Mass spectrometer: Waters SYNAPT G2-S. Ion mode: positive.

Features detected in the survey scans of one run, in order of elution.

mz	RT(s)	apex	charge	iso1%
293.209	481	9.4e2	-	-
302.077	481	6.7e2	-	-
226.161	481	3.3e2	-	-
174.090	481	3.2e2	-	-
157.084	481	2.9e2	-	-
140.996	481	2.5e2	-	-
309.203	481	2.4e2	-	-
259.167	484	8.6e2	-	-
256.299	484	8.3e2	-	-
117.960	484	7.7e2	-	-
230.139	484	3.3e2	-	-
101.957	484	1.8e2	-	-
375.214	489	2.6e3	-	-
367.244	489	6.5e2	-	-
141.065	489	1.7e2	-	-
395.240	492	1.1e3	-	-
181.072	492	5.3e2	-	-
473.246	492	4.0e2	-	-
268.301	492	2.7e2	-	-
243.120	492	2.6e2	-	-
221.116	492	1.9e2	-	-
139.988	497	3.1e3	-	-
271.186	497	7.6e2	-	-
325.198	497	4.2e2	-	-
122.096	497	3.1e2	-	-
245.099	497	3.0e2	-	-
128.956	497	1.9e2	-	-
286.311	500	1.9e3	-	-
115.965	500	1.7e3	-	-
283.263	500	1.2e3	-	-
436.345	500	6.5e2	1	25
100.510	500	4.7e2	-	-
315.194	500	3.5e2	-	-
138.103	500	2.5e2	-	-
132.056	500	2.2e2	-	-
321.204	504	4.5e2	-	-
331.207	504	3.8e2	-	-
116.972	504	3.2e2	-	-
258.278	504	2.8e2	-	-
365.230	504	2.8e2	-	-
291.191	504	1.9e2	-	-
263.197	508	1.9e3	-	-
124.965	508	1.3e3	-	-
235.169	508	1.3e3	1	23
317.120	508	4.6e2	-	-
133.975	508	2.3e2	-	-
287.200	508	2.2e2	-	-
189.114	508	1.8e2	-	-
211.109	512	1.9e2	-	-
335.219	517	1.9e3	-	-
149.024	520	2.4e3	-	-
580.668	525	2.2e3	3	109
571.653	525	1.9e3	-	-
579.354	525	1.8e3	-	-
277.213	525	1.7e3	-	-
713.405	528	3.4e3	-	-
618.372	528	1.3e3	-	-
126.960	528	5.7e2	-	-
226.949	528	5.4e2	-	-
508.385	532	5.4e2	-	-
349.235	532	4.2e2	-	-
485.290	537	1.0e3	-	-
228.232	540	3.1e3	-	-
429.317	540	2.4e3	-	-
385.292	540	2.0e3	-	-
473.344	540	1.4e3	-	-
291.229	540	1.2e3	-	-
343.131	540	9.7e2	-	-
156.042	540	6.4e2	-	-
443.103	540	3.3e2	-	-
345.235	540	2.5e2	-	-
331.224	545	4.4e3	-	-
375.250	545	4.1e3	-	-
419.275	545	2.9e3	-	-
282.279	545	2.0e3	-	-
550.430	549	1.5e3	-	-
379.223	549	7.2e2	-	-
319.225	549	2.9e2	-	-
531.385	553	1.7e3	-	-
313.214	553	1.6e3	-	-
305.245	553	1.2e3	-	-
575.411	553	1.1e3	1	29
152.071	553	9.1e2	-	-
421.352	553	8.5e2	-	-
399.214	553	7.0e2	-	-
526.429	553	5.4e2	-	-
152.022	553	4.3e2	-	-
331.208	553	4.0e2	-	-
307.223	553	3.6e2	-	-
547.360	553	3.4e2	-	-
487.359	557	3.6e3	1	26
517.370	557	1.9e3	-	-
556.441	557	1.5e3	-	-
482.403	557	6.5e2	-	-
110.060	557	4.3e2	-	-
259.093	557	4.1e2	-	-
361.236	557	2.1e2	-	-
357.239	560	1.9e3	-	-
443.109	560	4.6e2	-	-
258.821	560	2.8e2	-	-
